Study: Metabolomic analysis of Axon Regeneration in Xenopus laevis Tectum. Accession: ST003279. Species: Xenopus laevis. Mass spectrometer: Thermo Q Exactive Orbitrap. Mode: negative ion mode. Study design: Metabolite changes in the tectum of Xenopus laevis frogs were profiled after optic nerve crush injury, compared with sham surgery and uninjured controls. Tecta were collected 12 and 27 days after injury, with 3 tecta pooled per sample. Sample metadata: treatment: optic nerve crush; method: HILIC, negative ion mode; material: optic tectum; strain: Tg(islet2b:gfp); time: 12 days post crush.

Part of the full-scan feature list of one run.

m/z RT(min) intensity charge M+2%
305.963 5.16 2.0e4 - -
251.115 5.16 1.5e4 - -
208.070 5.16 1.5e4 - -
91.005 5.16 1.4e4 - -
118.004 5.16 1.4e4 - -
264.861 5.16 1.2e4 - -
172.093 5.16 1.2e4 - -
223.084 5.16 1.2e4 - -
395.176 5.16 1.1e4 - -
126.979 5.16 9.5e3 - -
156.886 5.16 9.5e3 - -
176.889 5.16 9.0e3 - -
288.088 5.16 8.3e3 - -
126.904 5.16 6.4e3 - -
162.817 5.16 6.4e3 - -
135.920 5.16 6.1e3 - -
91.006 5.16 5.1e3 - -
87.725 5.16 4.8e3 - -
87.724 5.16 4.6e3 - -
108.901 5.18 9.2e4 - -
120.927 5.18 6.1e4 - -
110.898 5.18 5.4e4 - -
189.858 5.18 4.2e4 - -
206.013 5.18 3.6e4 - -
180.972 5.18 3.2e4 - -
162.835 5.18 3.1e4 - -
168.875 5.18 3.0e4 - -
196.947 5.18 2.7e4 - -
184.886 5.18 2.7e4 - -
130.957 5.18 2.5e4 - -
202.892 5.18 2.3e4 - -
186.883 5.18 2.3e4 - -
391.189 5.18 2.2e4 - -
423.208 5.18 2.0e4 1 38
186.918 5.18 2.0e4 - -
159.869 5.18 1.6e4 - -
248.961 5.18 1.6e4 - -
120.928 5.18 1.5e4 - -
210.071 5.18 1.5e4 - -
112.895 5.18 1.2e4 - -
293.089 5.18 1.2e4 - -
240.855 5.18 1.1e4 - -
274.890 5.18 1.1e4 - -
204.889 5.18 1.0e4 - -
237.099 5.18 9.8e3 - -
129.962 5.18 9.8e3 - -
184.831 5.18 9.7e3 - -
208.059 5.18 9.7e3 - -
270.880 5.18 9.0e3 - -
316.948 5.18 8.5e3 - -
182.834 5.18 8.1e3 - -
164.004 5.18 8.0e3 - -
321.103 5.18 7.8e3 - -
224.803 5.18 7.7e3 - -
260.851 5.18 7.2e3 - -
266.858 5.18 6.3e3 - -
311.169 5.18 6.1e3 - -
300.031 5.18 5.4e3 - -
129.975 5.18 5.1e3 - -
138.859 5.19 9.5e4 - -
126.880 5.19 6.9e4 - -
182.896 5.19 5.0e4 - -
128.877 5.19 4.5e4 - -
328.128 5.19 3.9e4 1 -
174.864 5.19 3.9e4 - -
135.970 5.19 3.2e4 - -
212.921 5.19 3.2e4 - -
174.094 5.19 3.1e4 - -
182.022 5.19 2.0e4 - -
345.184 5.19 1.5e4 - -
139.001 5.19 1.3e4 - -
173.868 5.19 1.1e4 - -
254.107 5.19 1.1e4 - -
231.071 5.19 1.0e4 - -
173.094 5.19 9.7e3 - -
184.019 5.19 8.1e3 - -
332.123 5.19 8.1e3 - -
191.000 5.19 7.7e3 - -
327.036 5.19 7.3e3 - -
176.817 5.19 7.2e3 - -
299.973 5.19 7.1e3 - -
263.864 5.19 5.8e3 - -
227.794 5.19 5.4e3 - -
130.874 5.19 4.9e3 - -
267.986 5.19 4.8e3 - -
258.057 5.19 4.6e3 - -
253.835 5.19 4.4e3 - -
148.007 5.21 5.2e4 - -
157.872 5.21 3.8e4 - -
221.800 5.21 3.4e4 - -
223.798 5.21 2.6e4 - -
244.096 5.21 2.2e4 - -
272.009 5.21 1.7e4 - -
256.059 5.21 1.2e4 - -
286.854 5.21 8.8e3 - -
276.825 5.21 6.7e3 - -
214.048 5.21 5.8e3 - -
274.006 5.21 5.7e3 - -
265.989 5.21 5.6e3 - -
322.112 5.23 1.2e4 - -
